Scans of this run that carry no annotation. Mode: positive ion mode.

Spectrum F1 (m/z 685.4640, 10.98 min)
86.101 849
154.163 95
169.103 43
183.120 75
184.120 51
185.171 182
187.115 42
199.186 999
200.190 124
201.129 572
213.167 85
215.110 80
227.184 512
228.186 52
229.125 157
245.193 49
253.232 59
267.251 53
295.250 79
325.186 47
328.196 259
342.210 77

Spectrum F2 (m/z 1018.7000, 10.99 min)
86.101 999
185.171 337
199.187 345
227.185 498
282.189 330
296.206 943
306.249 443
325.191 331
328.196 288
334.242 680
352.257 965
362.218 229
370.268 302
395.275 848
409.289 327
419.337 736
437.350 277
441.290 343
447.330 966
465.343 651
560.419 511
667.462 315

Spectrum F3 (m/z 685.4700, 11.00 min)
86.101 892
154.163 75
172.103 52
183.120 110
185.173 126
187.113 47
199.187 999
200.191 115
201.132 540
202.130 109
213.168 152
215.111 139
227.183 566
228.188 97
229.125 149
267.250 81
295.247 55
296.198 120
328.195 303
342.212 61
360.223 75
413.283 59

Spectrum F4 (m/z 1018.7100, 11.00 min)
84.048 258
86.101 741
183.116 250
185.173 232
199.188 496
227.185 269
255.179 274
282.188 320
283.209 224
296.210 302
334.247 771
352.256 999
370.271 325
395.273 455
396.265 224
409.293 397
419.338 338
441.279 272
447.333 829
465.350 519
532.420 250
560.419 382

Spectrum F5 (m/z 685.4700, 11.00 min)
72.085 43
86.101 784
154.164 40
156.109 37
183.119 142
185.167 183
187.111 73
199.187 999
200.188 106
201.130 471
213.166 92
215.108 110
227.182 622
228.190 88
229.126 167
245.194 111
267.247 101
281.227 41
296.207 57
328.198 209
329.204 48
342.213 105

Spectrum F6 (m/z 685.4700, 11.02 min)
86.100 693
132.106 42
154.162 60
169.099 40
183.119 111
185.173 128
187.113 38
199.187 999
200.191 94
201.132 444
213.172 62
215.108 106
227.182 511
228.186 41
229.127 122
245.191 50
253.234 60
267.251 102
328.198 218
342.212 93
395.254 38
396.267 61

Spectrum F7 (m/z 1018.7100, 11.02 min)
86.099 999
183.117 295
197.133 287
199.184 309
227.180 490
282.187 420
296.206 505
306.253 463
324.198 322
328.193 492
334.247 631
342.207 350
352.257 954
395.274 476
409.294 409
419.334 464
441.281 289
447.333 754
465.346 634
554.365 341
560.422 590
667.456 502

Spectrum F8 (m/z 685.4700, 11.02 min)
86.100 666
87.103 50
154.166 82
183.116 122
185.171 202
199.187 999
200.191 155
201.131 583
213.167 57
215.107 124
227.183 519
229.125 198
230.130 37
245.193 45
246.198 43
267.232 81
268.254 44
283.170 36
295.254 40
328.198 200
342.205 100
441.286 44

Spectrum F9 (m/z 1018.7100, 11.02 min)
84.048 195
86.101 999
185.172 270
197.132 211
199.186 375
213.171 210
227.185 292
281.234 196
282.191 429
296.205 370
306.252 229
324.259 211
328.194 197
334.250 370
352.258 769
370.269 291
395.276 777
419.336 535
447.336 719
465.344 705
560.419 493
667.461 368

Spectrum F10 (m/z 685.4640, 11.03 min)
86.101 520
132.109 52
142.099 58
154.164 117
183.122 89
185.173 65
187.117 50
199.188 999
200.189 96
201.130 548
202.135 41
213.169 50
215.107 82
227.181 419
228.184 69
229.125 137
245.187 44
253.233 45
267.253 56
328.196 219
342.210 71
395.273 76

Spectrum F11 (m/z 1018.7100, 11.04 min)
86.101 774
199.186 515
201.128 315
223.210 260
227.182 260
282.196 211
296.205 372
306.247 245
328.196 323
334.243 621
352.255 999
395.276 744
419.341 665
437.347 215
441.278 333
447.334 523
465.342 901
466.341 217
508.359 269
560.416 458
578.438 235
667.458 280

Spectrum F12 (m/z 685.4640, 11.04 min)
72.088 33
86.100 563
154.163 73
183.117 78
185.170 127
199.186 999
200.194 61
201.130 440
202.136 43
213.167 79
215.109 74
227.183 357
228.188 54
229.126 150
245.191 78
267.252 121
296.202 52
328.196 217
329.206 44
342.210 76
395.275 41
441.284 71

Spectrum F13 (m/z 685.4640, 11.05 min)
86.101 566
87.103 66
141.109 50
154.164 92
155.121 51
183.116 113
185.174 128
199.188 999
200.189 111
201.131 598
202.131 79
213.164 63
215.109 108
227.181 482
228.185 53
229.126 220
245.193 85
267.252 101
296.208 73
328.197 258
342.214 64
441.279 51

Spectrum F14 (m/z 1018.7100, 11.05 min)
86.101 999
185.171 317
197.133 275
199.187 315
227.181 632
243.143 226
253.234 206
282.191 286
296.206 665
325.183 222
328.193 221
334.249 660
352.260 717
353.258 247
395.274 362
409.289 259
419.335 425
447.336 699
465.344 473
554.365 219
560.426 398
578.436 364

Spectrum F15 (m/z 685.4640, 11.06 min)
86.100 683
154.165 61
183.122 82
185.172 127
199.187 999
200.190 111
201.130 593
202.134 68
213.170 63
215.111 174
227.184 521
228.187 77
229.125 213
245.195 80
267.247 86
296.204 94
314.220 49
328.197 272
329.201 53
342.218 129
395.270 70
441.284 55

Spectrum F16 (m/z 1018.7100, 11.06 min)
86.101 999
183.118 350
185.172 288
199.185 407
227.183 532
282.188 527
296.203 675
306.252 275
324.262 427
328.194 260
334.247 478
342.214 308
352.258 827
353.259 309
395.275 804
396.280 292
419.338 455
447.332 688
465.347 613
554.362 368
560.414 319
667.453 643

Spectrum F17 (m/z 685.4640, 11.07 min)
72.086 43
86.100 693
154.166 51
156.111 56
183.122 45
185.170 182
199.188 999
200.189 82
201.130 663
202.130 91
213.165 130
215.108 67
227.183 581
228.186 76
229.126 161
245.196 106
267.254 60
295.250 43
296.205 62
328.198 335
342.212 88
441.287 64

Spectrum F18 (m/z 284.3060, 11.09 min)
69.070 148
70.068 122
74.064 317
77.040 122
81.072 68
83.090 103
88.080 896
88.103 84
88.122 66
91.059 145
93.077 110
102.094 999
116.111 373
130.131 131
131.087 82
131.123 75
132.100 68
142.135 70
144.145 157
179.972 68
207.014 75
250.978 96

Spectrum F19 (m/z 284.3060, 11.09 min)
57.073 60
71.048 93
74.063 54
79.060 53
83.095 34
85.106 61
87.108 37
88.080 999
91.059 37
93.068 67
102.097 235
110.102 60
128.121 45
144.145 38
148.093 39
160.896 39
183.127 63
196.129 37
228.237 38
249.987 64
269.276 38
284.305 398

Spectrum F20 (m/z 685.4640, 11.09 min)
72.082 64
86.101 885
87.103 65
132.108 54
154.164 55
183.121 145
185.169 185
199.186 999
201.129 875
202.139 71
215.114 197
227.182 684
229.126 156
230.126 61
245.191 99
253.234 91
267.254 139
295.247 53
328.195 226
342.201 85
396.254 51
441.272 103

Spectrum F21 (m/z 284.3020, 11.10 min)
70.067 55
74.062 43
75.065 43
83.051 93
84.082 45
85.109 42
88.079 999
89.081 55
95.087 80
97.069 58
102.096 434
108.092 50
109.086 43
116.064 45
116.110 118
143.092 55
148.097 50
158.162 100
214.222 77
270.293 82
273.064 127
284.302 494

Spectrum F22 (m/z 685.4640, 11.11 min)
72.083 61
86.100 693
87.103 110
154.165 85
183.119 105
185.173 270
187.119 59
199.187 999
200.188 152
201.129 520
201.213 101
213.164 54
215.107 95
227.184 392
229.123 164
245.192 46
267.255 80
296.207 58
328.196 195
342.219 109
396.256 66
509.339 70

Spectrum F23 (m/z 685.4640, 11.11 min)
86.100 752
87.102 86
183.120 56
185.173 135
199.186 999
201.127 592
202.134 65
213.167 81
215.109 134
227.184 696
229.130 165
245.189 51
253.236 74
267.257 55
281.227 89
296.222 63
326.238 48
328.197 250
329.195 50
342.211 154
395.279 63
442.282 44

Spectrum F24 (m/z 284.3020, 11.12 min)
70.071 57
71.089 106
72.883 76
74.065 59
79.038 57
81.073 59
83.087 232
85.109 114
88.080 549
95.101 70
97.104 70
102.095 999
103.098 61
107.088 70
111.084 89
128.066 87
142.084 61
144.141 59
148.089 95
230.105 70
270.286 61
284.303 234

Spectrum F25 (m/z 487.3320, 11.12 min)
95.093 69
105.070 51
131.052 42
133.100 42
163.115 76
175.114 40
183.134 37
188.144 35
198.144 78
217.165 28
233.193 41
256.238 89
261.170 42
362.276 35
387.324 31
389.269 29
418.123 28
425.307 55
443.334 255
444.346 147
476.693 30
487.331 999

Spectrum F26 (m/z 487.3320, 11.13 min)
107.090 72
122.110 40
133.109 131
210.138 51
213.171 67
216.943 45
223.949 42
225.140 42
237.179 45
248.070 50
264.091 42
269.164 42
287.184 60
293.199 60
294.231 42
390.093 41
443.342 610
444.359 86
445.348 78
470.390 51
477.970 71
487.330 999

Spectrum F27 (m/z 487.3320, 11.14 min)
168.099 37
174.196 37
185.128 34
194.112 37
201.135 54
228.239 100
233.192 50
256.238 35
265.107 37
266.973 43
305.980 34
363.231 37
382.312 44
401.743 37
425.340 50
443.341 600
444.314 42
444.352 93
445.339 49
459.148 39
461.319 50
487.330 999

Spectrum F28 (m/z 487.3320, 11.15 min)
79.056 26
81.072 49
97.101 28
109.108 28
119.086 45
139.079 46
145.102 24
160.096 30
178.093 24
203.109 27
217.157 43
219.185 28
228.223 26
259.192 26
297.265 28
305.986 59
372.042 29
401.296 54
425.339 25
443.341 406
444.348 95
487.331 999

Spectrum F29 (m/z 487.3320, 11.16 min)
83.090 76
91.060 81
94.074 76
95.087 83
102.062 83
105.076 172
131.088 110
159.127 115
193.157 265
208.135 81
294.254 108
311.220 93
334.013 71
376.074 74
425.318 71
443.331 751
443.357 389
444.400 83
445.377 81
447.335 133
469.320 115
487.330 999

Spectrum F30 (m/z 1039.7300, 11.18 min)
86.100 833
199.187 851
200.188 344
201.130 492
227.182 999
228.186 376
229.126 393
328.196 468
329.200 318
342.212 356
343.215 266
352.258 705
353.261 625
370.268 658
371.272 598
396.273 218
441.283 301
442.285 375
466.349 293
483.356 279
484.359 395
485.360 223

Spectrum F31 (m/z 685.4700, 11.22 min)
72.083 50
86.101 532
140.145 32
154.171 43
183.118 103
185.171 94
199.187 999
200.197 41
201.129 471
202.129 55
213.167 55
215.107 51
227.169 150
227.186 509
228.187 46
229.123 170
245.193 100
267.249 67
295.239 32
296.206 52
328.193 149
441.276 32

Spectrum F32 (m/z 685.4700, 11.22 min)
86.100 750
154.166 89
185.172 171
187.117 109
195.156 46
199.187 999
200.192 132
201.130 546
213.163 52
214.162 63
215.105 44
227.182 604
228.185 116
229.126 103
245.193 93
267.252 50
295.250 63
296.207 130
328.196 116
342.215 53
395.270 51
441.281 42

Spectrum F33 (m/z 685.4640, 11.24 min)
72.085 65
73.029 82
86.100 477
87.100 59
183.114 37
185.169 198
187.115 41
199.186 999
200.192 71
201.130 521
213.163 57
215.111 130
227.182 455
229.125 163
245.192 87
328.193 187
329.206 76
342.210 118
344.205 57
395.271 49
441.282 53
442.302 38

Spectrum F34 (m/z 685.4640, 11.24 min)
86.101 869
141.101 66
154.167 65
183.116 86
185.170 194
199.186 999
200.187 222
201.130 726
202.132 147
215.115 107
227.184 428
228.188 168
229.124 212
245.192 83
253.245 67
267.248 121
296.220 116
328.194 301
329.195 67
342.217 73
375.272 84
469.279 83

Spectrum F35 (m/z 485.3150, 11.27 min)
91.059 50
93.076 50
95.089 165
97.107 146
107.092 149
130.055 52
141.077 61
145.103 130
151.064 59
158.100 59
160.079 75
210.076 69
228.978 199
235.157 65
300.332 88
346.986 54
371.240 168
423.310 161
441.320 136
443.338 406
444.336 54
485.315 999

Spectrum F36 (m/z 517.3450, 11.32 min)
72.085 86
84.048 304
86.101 999
102.058 117
116.075 65
130.056 66
154.164 126
155.123 51
170.122 49
183.120 106
184.138 50
199.188 289
201.130 311
227.182 123
324.265 60
328.195 82
342.209 52
370.269 64
403.267 135
441.325 70
485.316 77
517.344 189

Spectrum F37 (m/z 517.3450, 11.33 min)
72.082 65
84.048 219
86.101 999
102.059 111
116.076 62
135.121 48
154.166 85
170.124 51
183.119 66
185.174 80
199.188 224
201.129 230
226.226 51
227.185 85
229.127 82
328.199 70
352.259 53
370.276 63
403.273 199
441.322 98
485.316 126
517.342 336

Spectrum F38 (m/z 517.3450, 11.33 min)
84.048 276
86.101 999
102.059 130
130.055 81
154.162 82
183.118 95
185.171 176
199.187 383
201.131 303
213.165 52
215.110 57
227.182 166
229.125 134
328.194 83
342.277 52
352.263 68
370.268 80
403.271 186
441.324 118
473.356 79
485.318 124
517.343 470

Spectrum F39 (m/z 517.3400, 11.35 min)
72.084 92
84.048 308
86.101 999
102.059 120
154.166 111
183.120 116
185.170 89
199.186 339
201.130 273
227.180 89
229.123 54
240.245 55
324.266 58
352.254 88
403.271 338
404.274 58
441.328 133
455.341 96
473.352 85
485.314 172
499.328 96
517.341 791

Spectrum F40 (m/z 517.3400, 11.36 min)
84.049 242
86.101 984
102.059 75
130.055 68
154.162 109
183.118 109
185.171 107
199.187 286
200.167 81
201.131 250
227.182 130
240.239 71
328.195 67
370.268 119
403.272 350
404.279 83
441.321 118
455.345 121
473.355 116
485.311 133
499.329 111
517.342 999

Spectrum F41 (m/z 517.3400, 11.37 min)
84.047 257
86.100 873
87.101 55
102.059 89
154.163 64
183.119 89
185.167 74
199.187 204
201.130 183
227.185 93
229.123 66
240.235 50
370.272 56
403.271 276
404.283 48
441.322 99
455.343 75
473.350 64
485.312 113
486.319 66
499.331 61
517.344 999

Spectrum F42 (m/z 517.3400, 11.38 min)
84.048 219
86.100 805
102.058 113
130.058 49
154.164 72
183.120 64
185.171 79
199.187 218
201.129 180
227.181 77
267.251 50
328.199 70
342.212 56
352.260 58
403.273 310
404.280 59
441.330 100
455.330 49
473.351 90
485.314 135
499.329 90
517.342 999

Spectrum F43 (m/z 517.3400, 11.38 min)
81.074 57
84.048 269
85.050 48
86.100 834
102.061 90
109.106 47
141.103 45
154.164 66
183.117 72
185.172 97
199.187 260
201.131 278
202.134 46
227.184 118
403.271 245
404.279 71
441.319 92
455.341 85
473.352 86
485.311 113
499.334 80
517.343 999

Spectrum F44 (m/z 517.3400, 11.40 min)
72.085 96
84.048 246
86.100 999
102.059 140
130.053 61
154.164 71
169.102 63
183.122 85
185.171 108
199.186 255
201.129 493
227.179 110
229.122 74
352.252 59
403.270 154
404.273 132
441.323 116
455.343 149
473.349 48
485.313 84
499.341 83
517.342 978

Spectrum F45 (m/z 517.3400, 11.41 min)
72.083 80
84.048 269
86.100 999
102.059 162
121.103 133
123.121 67
130.055 102
154.166 128
183.120 86
185.175 77
199.187 437
201.130 378
215.112 66
227.180 97
229.126 103
240.235 81
328.198 95
352.254 68
403.278 158
473.350 93
485.317 112
517.342 468

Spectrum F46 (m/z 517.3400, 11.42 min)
72.083 98
84.049 418
86.101 999
102.060 129
130.056 125
154.165 84
155.121 79
183.116 134
185.171 119
199.186 499
200.185 70
201.131 494
213.166 78
227.185 68
240.238 111
328.193 101
342.214 95
403.270 176
441.325 125
473.357 77
485.320 149
517.339 610

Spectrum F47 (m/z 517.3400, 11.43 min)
81.072 57
84.048 217
86.100 999
87.102 81
95.089 60
102.060 106
130.052 53
154.164 88
155.123 55
183.116 98
185.171 106
199.188 260
201.129 373
213.167 61
227.181 140
240.241 48
324.258 55
342.211 59
352.243 50
403.271 109
473.343 53
517.338 195

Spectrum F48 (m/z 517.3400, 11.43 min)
69.072 49
72.085 67
83.088 57
84.047 294
86.100 999
102.059 81
152.108 48
170.126 48
183.119 94
185.168 153
199.186 370
201.131 225
227.186 75
229.123 53
245.199 55
296.200 86
324.263 51
352.253 63
370.268 77
441.330 55
473.347 51
517.341 227

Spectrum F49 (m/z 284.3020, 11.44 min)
71.088 10
72.048 94
81.075 11
83.092 9
85.101 12
87.071 7
88.077 10
95.091 10
100.079 70
101.087 8
102.096 101
103.100 7
114.093 16
116.111 179
117.110 7
130.126 63
131.128 13
142.128 6
144.142 26
158.162 9
172.956 6
284.303 999

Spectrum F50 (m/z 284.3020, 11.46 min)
71.090 12
72.048 110
81.070 8
85.105 12
87.071 10
95.089 13
100.080 75
101.087 11
102.095 100
114.096 7
116.112 155
117.113 16
130.127 64
144.144 17
172.177 5
284.303 999

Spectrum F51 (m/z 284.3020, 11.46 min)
71.090 15
72.048 93
81.077 7
83.089 6
85.106 9
87.073 13
95.090 16
100.080 75
101.084 5
102.096 79
114.095 13
116.111 193
117.115 6
130.127 58
142.127 5
144.142 17
284.303 999

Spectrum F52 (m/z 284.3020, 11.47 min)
69.072 5
71.090 9
72.048 130
81.073 6
85.104 11
87.071 8
95.091 11
100.080 75
102.095 92
114.094 14
116.111 173
117.115 8
130.127 88
131.126 6
142.127 13
144.143 24
172.174 9
284.303 999

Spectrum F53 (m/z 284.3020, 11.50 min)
71.088 11
72.048 99
73.052 6
79.058 8
81.071 7
85.105 9
88.078 6
95.089 7
100.080 58
102.095 82
114.096 12
116.111 197
117.116 6
130.127 65
144.144 19
284.303 999

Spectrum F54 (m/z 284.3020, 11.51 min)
71.090 11
72.048 114
81.072 14
85.104 7
87.071 10
88.079 9
95.091 10
100.080 82
102.096 69
103.098 8
114.098 8
116.111 151
130.128 58
131.134 6
136.096 6
144.143 17
158.154 8
284.303 999

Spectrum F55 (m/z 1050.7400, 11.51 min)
86.100 428
199.187 645
201.129 305
227.182 757
229.125 335
245.193 199
283.211 127
296.205 130
342.212 999
343.216 114
352.257 809
353.260 113
370.268 702
409.289 153
410.279 100
455.297 652
456.300 126
465.343 362
483.354 535
568.383 124
596.441 296
699.481 344

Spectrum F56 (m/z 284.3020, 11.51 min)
71.089 15
72.049 100
81.074 13
83.087 8
85.105 13
87.071 9
88.070 6
95.088 6
100.080 46
102.096 80
109.104 8
114.094 7
116.112 131
117.116 12
130.128 73
144.142 16
158.160 6
284.303 999

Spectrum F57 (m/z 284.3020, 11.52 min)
68.064 11
71.089 9
72.048 90
85.106 21
86.110 9
88.084 6
93.078 9
95.089 22
100.081 70
102.096 113
103.100 6
106.091 16
107.070 6
114.095 6
116.112 146
117.118 11
130.129 29
131.137 7
144.143 6
151.078 6
213.165 7
284.303 999

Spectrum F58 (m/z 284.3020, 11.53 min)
70.069 8
71.055 9
71.088 19
72.049 51
79.058 8
81.074 7
85.066 10
87.072 13
88.078 36
95.090 25
100.081 76
101.083 8
102.096 119
103.095 13
116.112 127
117.114 16
130.127 56
133.062 10
144.143 30
159.163 8
228.242 19
284.304 999

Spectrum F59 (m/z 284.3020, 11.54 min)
72.048 65
83.094 14
88.080 15
95.093 12
97.066 12
99.123 10
100.081 80
101.082 10
102.098 80
106.090 19
116.111 170
130.129 53
131.129 11
144.142 23
156.135 7
156.966 9
158.156 23
172.165 14
211.127 8
215.235 11
270.268 8
284.303 999

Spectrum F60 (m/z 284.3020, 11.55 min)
70.070 17
72.048 82
84.087 18
85.106 27
87.072 47
88.081 65
95.085 17
100.079 46
102.096 80
105.074 12
106.091 22
116.111 157
117.116 20
128.063 13
130.125 39
130.982 16
142.129 14
149.089 17
181.075 17
251.009 12
282.277 15
284.302 999
